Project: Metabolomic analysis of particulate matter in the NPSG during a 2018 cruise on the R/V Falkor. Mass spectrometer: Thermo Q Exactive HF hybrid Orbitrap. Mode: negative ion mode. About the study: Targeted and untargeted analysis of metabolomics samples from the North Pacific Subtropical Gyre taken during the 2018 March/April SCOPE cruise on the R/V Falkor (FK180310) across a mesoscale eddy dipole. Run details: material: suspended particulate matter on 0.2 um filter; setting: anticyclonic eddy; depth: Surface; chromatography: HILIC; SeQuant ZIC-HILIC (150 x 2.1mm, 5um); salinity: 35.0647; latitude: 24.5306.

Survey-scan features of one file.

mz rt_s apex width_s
97.010 822 3.3e5 8
283.265 822 2.9e5 131
96.910 822 2.1e5 17
61.009 822 1.9e5 29
256.877 823 4.4e5 25
118.040 823 3.1e5 12
338.831 823 2.4e5 11
236.884 823 2.1e5 8
198.927 824 1.6e5 14
60.870 824 5.8e5 5
61.017 824 4.2e5 12
272.855 824 2.4e5 23
98.966 825 3.8e5 26
88.987 825 2.3e5 60
146.071 825 2.0e5 9
138.066 825 1.9e5 8
249.970 825 1.6e5 38
435.801 825 1.6e5 7
262.903 825 1.3e5 7
114.935 827 3.3e5 30
143.107 827 2.0e5 26
65.997 827 1.8e5 9
101.035 827 1.8e5 12
352.812 827 1.4e5 15
101.023 828 1.2e5 13
100.959 829 1.7e5 11
138.943 829 1.3e5 10
103.998 830 4.0e5 34
210.908 830 2.3e5 25
249.977 831 4.8e5 112
346.872 831 3.6e5 5
176.932 831 3.2e5 28
238.879 831 3.1e5 16
147.029 831 1.4e5 20
125.899 831 1.3e5 17
258.874 832 1.9e5 19
277.129 832 1.6e5 9
325.849 832 1.2e5 21
60.870 833 5.4e5 5
96.977 833 3.2e5 8
236.884 833 1.6e5 11
61.027 834 1.9e5 7
60.980 835 1.8e5 11
203.093 835 1.2e5 7
131.035 835 5.9e5 8
130.040 835 4.4e5 8
157.051 835 3.7e5 12
90.009 835 3.5e5 6
93.008 835 2.5e5 8
189.078 835 1.9e5 12
95.979 835 1.4e5 51
89.023 835 1.1e5 10
199.170 836 2.3e5 45
116.024 836 7.4e4 5
145.051 837 5.8e5 11
60.870 838 5.6e5 13
196.885 838 1.8e5 8
121.040 838 1.5e5 14
160.051 838 1.3e5 8
190.073 838 1.0e5 5
191.056 838 9.5e4 12
277.130 839 1.7e5 8
60.974 840 1.3e5 12
94.963 841 1.2e5 16
64.000 841 1.1e5 8
227.342 841 8.9e4 7
60.974 842 1.6e5 48
101.023 843 1.7e5 6
60.967 844 6.5e5 8
117.018 844 1.6e5 21
97.040 845 2.4e5 12
113.035 845 1.6e5 17
201.077 845 1.0e5 16
185.154 845 8.7e4 6
196.928 845 1.4e5 38
348.870 845 1.1e5 5
149.994 845 9.0e4 26
96.008 846 1.3e5 24
139.050 848 1.1e5 8
92.959 849 1.7e5 44
219.087 849 9.5e4 6
149.962 849 6.4e4 6
61.027 850 2.4e5 28
96.056 851 1.3e5 29
136.051 852 6.5e5 5
82.029 852 6.3e5 4
122.035 852 5.6e5 5
134.035 852 5.3e5 7
105.045 852 5.0e5 8
66.009 852 4.8e5 12
120.056 852 4.8e5 8
171.067 852 4.6e5 5
107.024 852 4.4e5 5
82.040 852 4.4e5 5
157.051 852 4.2e5 5
81.045 852 4.1e5 15
133.051 852 4.0e5 5
95.024 852 3.9e5 4
107.043 852 3.7e5 6
65.997 852 3.7e5 15
86.024 852 3.4e5 18
147.067 852 3.1e5 5
90.009 852 2.8e5 6
111.055 852 2.6e5 14
108.019 852 2.5e5 12
125.035 852 2.5e5 14
149.046 852 2.4e5 16
162.067 852 2.4e5 17
93.008 852 2.3e5 15
94.913 852 2.0e5 22
173.082 852 2.0e5 17
114.019 852 1.9e5 23
152.046 852 1.9e5 5
144.056 852 1.8e5 12
67.029 852 1.7e5 7
99.019 852 1.7e5 17
94.004 852 1.5e5 8
110.043 852 1.5e5 9
190.073 852 1.4e5 10
202.073 852 1.4e5 13
150.030 852 1.4e5 10
191.093 852 8.8e4 5
110.024 852 8.5e4 5
163.062 853 5.2e5 5
130.040 853 4.2e5 8
118.040 853 4.0e5 9
159.067 853 3.4e5 7
175.062 853 3.1e5 11
110.035 853 3.1e5 6
186.078 853 2.9e5 9
61.009 853 1.8e5 47
134.071 853 1.5e5 11
140.046 853 1.2e5 9
201.077 853 1.1e5 5
80.011 853 9.1e4 10
160.062 853 9.0e4 10
191.056 853 9.0e4 6
187.097 853 8.1e4 10
133.984 854 3.6e5 17
205.072 854 2.1e5 36
227.344 854 1.6e5 33
97.065 854 8.6e4 6
60.870 855 5.2e5 11
114.935 856 2.5e5 11
87.044 856 2.0e5 34
113.060 856 8.5e4 6
210.078 856 8.3e4 6
61.002 858 5.0e5 9
61.009 859 1.6e5 28
289.130 859 1.2e5 26
128.967 860 1.6e5 30
60.974 860 1.5e5 9
89.023 860 1.2e5 38
60.870 861 5.8e5 17
158.008 861 8.8e4 12
219.087 861 8.1e4 6
115.075 862 3.2e5 117
194.930 862 2.7e5 48
284.268 862 7.7e4 12
201.077 864 1.3e5 18
165.019 864 6.3e4 8
95.024 865 2.6e5 21
108.019 865 2.2e5 5
215.092 865 1.7e5 16
60.979 865 1.5e5 17
108.039 865 8.4e4 12
94.029 865 8.1e4 10
133.059 865 6.9e4 9
60.967 866 6.0e5 4
149.962 866 1.0e5 12
213.073 866 9.3e4 12
150.959 866 7.7e4 20
66.009 867 3.7e5 9
114.935 867 2.4e5 27
96.976 867 9.5e4 9
116.933 868 1.4e5 81
64.000 868 1.3e5 18
172.062 869 1.7e5 29
89.013 869 1.1e5 18
133.984 870 4.2e5 59
231.088 870 7.3e4 14
85.028 871 1.5e5 70
191.057 871 9.7e4 11
139.050 871 9.5e4 15
171.138 872 7.8e4 16
164.046 873 1.0e5 7
187.097 873 7.4e4 7
194.905 876 6.7e4 6
119.024 877 2.1e5 5
202.073 877 1.6e5 15
60.870 878 4.4e5 7
192.972 878 1.6e5 33
155.999 878 1.5e5 27
129.018 879 1.4e5 61
227.347 880 1.8e5 27
134.960 880 1.3e5 46
289.130 880 1.1e5 9
96.911 881 1.8e5 50
94.913 881 1.3e5 15
96.976 881 1.0e5 14
171.138 881 1.0e5 8
216.897 882 5.8e5 5
98.963 882 4.5e5 6
346.872 882 1.8e5 14
348.870 882 1.5e5 29
157.015 882 1.2e5 37
227.341 883 1.1e5 8
219.088 883 1.0e5 14
268.899 883 9.3e4 7
118.040 885 5.7e5 4
186.078 885 4.5e5 5
189.078 885 3.1e5 11
133.040 885 2.4e5 7
146.071 885 2.1e5 13
201.077 885 1.8e5 7
150.066 886 6.3e5 5
157.051 886 6.0e5 5
123.055 886 5.9e5 5
95.024 886 5.6e5 7
90.009 886 5.4e5 9
66.009 886 5.4e5 8
133.051 886 5.4e5 6
159.067 886 5.2e5 6
65.997 886 5.2e5 7
175.062 886 5.0e5 7
82.040 886 4.7e5 8
110.035 886 4.4e5 12
124.051 886 4.1e5 5
162.066 886 4.0e5 6
177.077 886 3.6e5 5
111.055 886 3.6e5 4
108.019 886 3.6e5 9
138.066 886 3.5e5 4
173.045 886 3.3e5 9
161.046 886 3.3e5 6
172.062 886 3.2e5 7
119.024 886 3.2e5 7
121.040 886 3.1e5 9
93.008 886 3.1e5 5
198.078 886 3.0e5 6
144.056 886 2.8e5 6
125.035 886 2.8e5 8
116.024 886 2.7e5 7
99.019 886 2.7e5 8
137.035 886 2.6e5 9
187.062 886 2.6e5 7
161.082 886 2.5e5 13
173.083 886 2.5e5 10
97.040 886 2.4e5 22
152.046 886 2.4e5 6
111.019 886 2.3e5 9
184.062 886 2.2e5 5
202.073 886 2.1e5 7
190.073 886 2.1e5 7
94.004 886 2.1e5 7
146.035 886 2.0e5 6
191.057 886 2.0e5 6
166.061 886 1.9e5 7
108.056 886 1.9e5 7
134.071 886 1.9e5 7
164.046 886 1.9e5 8
113.035 886 1.8e5 11
174.067 886 1.8e5 7
120.019 886 1.7e5 6
127.050 886 1.3e5 9
135.055 886 1.2e5 8
128.034 886 7.9e4 9
60.870 887 4.6e5 6
213.149 887 1.2e5 23
97.065 887 9.2e4 12
95.979 888 1.3e5 15
121.028 889 1.7e5 45
100.039 889 1.2e5 35
243.124 889 1.1e5 6
116.927 890 4.1e5 76
101.023 890 1.1e5 48
210.908 891 1.3e5 21
187.097 891 8.4e4 7
143.070 891 8.0e4 11
61.010 892 1.3e5 14
60.967 894 4.6e5 8
61.009 894 1.6e5 28
60.977 895 1.1e5 9
171.138 895 8.4e4 5
225.089 896 8.4e4 6
60.870 897 5.9e5 8
150.066 897 3.9e5 12
65.997 897 3.6e5 6
76.969 897 2.7e5 135
161.046 897 1.6e5 3
201.078 897 1.5e5 5
166.061 897 1.4e5 16
96.056 897 1.3e5 16
134.071 897 1.1e5 5
113.035 897 1.1e5 5
112.039 897 9.6e4 9
68.013 898 5.6e5 6
136.051 898 5.3e5 5
118.040 898 4.8e5 7
122.035 898 3.8e5 5
107.043 898 3.8e5 5
138.066 898 3.7e5 5
157.051 898 3.5e5 5
110.035 898 3.1e5 5
108.019 898 3.1e5 5
203.093 898 1.6e5 29
152.046 898 1.5e5 18
96.911 898 1.5e5 20
89.013 898 1.4e5 5
191.056 898 8.7e4 6
61.027 899 2.7e5 44
252.921 899 1.3e5 66
346.872 899 1.2e5 5
60.979 899 1.2e5 8
94.004 899 1.0e5 6
213.073 900 1.1e5 7
61.002 901 6.0e5 4
60.974 901 1.6e5 37
87.019 901 1.1e5 10
143.070 902 1.0e5 7
134.035 903 6.0e5 4
157.051 903 3.7e5 5
108.019 903 2.9e5 9
149.046 903 2.6e5 12
137.035 903 2.3e5 11
227.344 903 1.7e5 20
202.073 903 1.6e5 19
119.024 903 1.6e5 8
135.055 903 1.6e5 16
96.008 903 8.6e4 12
107.024 904 4.1e5 5
125.035 904 2.5e5 13
60.974 905 1.6e5 30
157.015 905 1.1e5 9
216.089 906 8.9e4 19
94.913 907 1.4e5 14
97.958 907 1.1e5 11
150.959 907 1.1e5 18
120.056 908 5.6e5 4
130.040 908 5.2e5 4
131.035 908 5.2e5 5
118.040 908 4.2e5 9
133.040 908 1.7e5 7
164.046 908 1.2e5 28
213.089 908 8.2e4 9
161.046 909 1.9e5 5
92.959 910 1.3e5 21
187.097 910 8.6e4 8
98.965 911 1.6e5 6
60.956 912 2.8e5 19
143.070 912 1.1e5 13
97.065 912 9.7e4 13
183.067 912 9.2e4 7
339.905 913 2.0e5 54
174.941 913 1.0e5 9
129.091 914 1.2e5 99
119.024 914 9.1e4 6
147.029 915 9.8e4 53
60.870 916 5.3e5 17
61.027 916 2.9e5 34
114.935 916 2.6e5 44
61.010 916 1.2e5 10
171.138 916 8.4e4 9
166.054 917 1.2e5 112
213.149 918 1.1e5 18
149.994 919 7.0e4 6
111.019 920 1.5e5 14
289.130 920 9.8e4 14
219.088 920 9.5e4 11
61.004 921 2.2e5 11
60.979 921 1.9e5 10
346.872 921 1.3e5 36
128.034 921 9.2e4 12
80.011 922 1.2e5 5
171.138 923 9.3e4 8
60.957 924 1.8e5 13
113.035 924 1.4e5 6
133.040 924 9.1e4 9
98.966 925 2.6e5 13
227.347 925 1.9e5 26
84.008 925 1.6e5 5
96.976 925 1.0e5 6
135.982 927 6.4e4 13
150.959 929 1.1e5 11
191.057 931 1.3e5 20
198.078 931 1.3e5 14
60.957 932 2.6e5 15
60.974 932 1.8e5 16
65.013 934 6.3e5 7
213.149 934 1.3e5 14
80.011 934 1.2e5 15
87.019 934 9.6e4 6
61.004 935 1.6e5 11
116.933 935 1.3e5 28
129.018 935 1.5e5 59
215.092 936 1.4e5 53
149.962 936 1.2e5 89
138.937 936 8.4e4 10
157.123 937 2.4e5 20
95.979 937 1.5e5 59
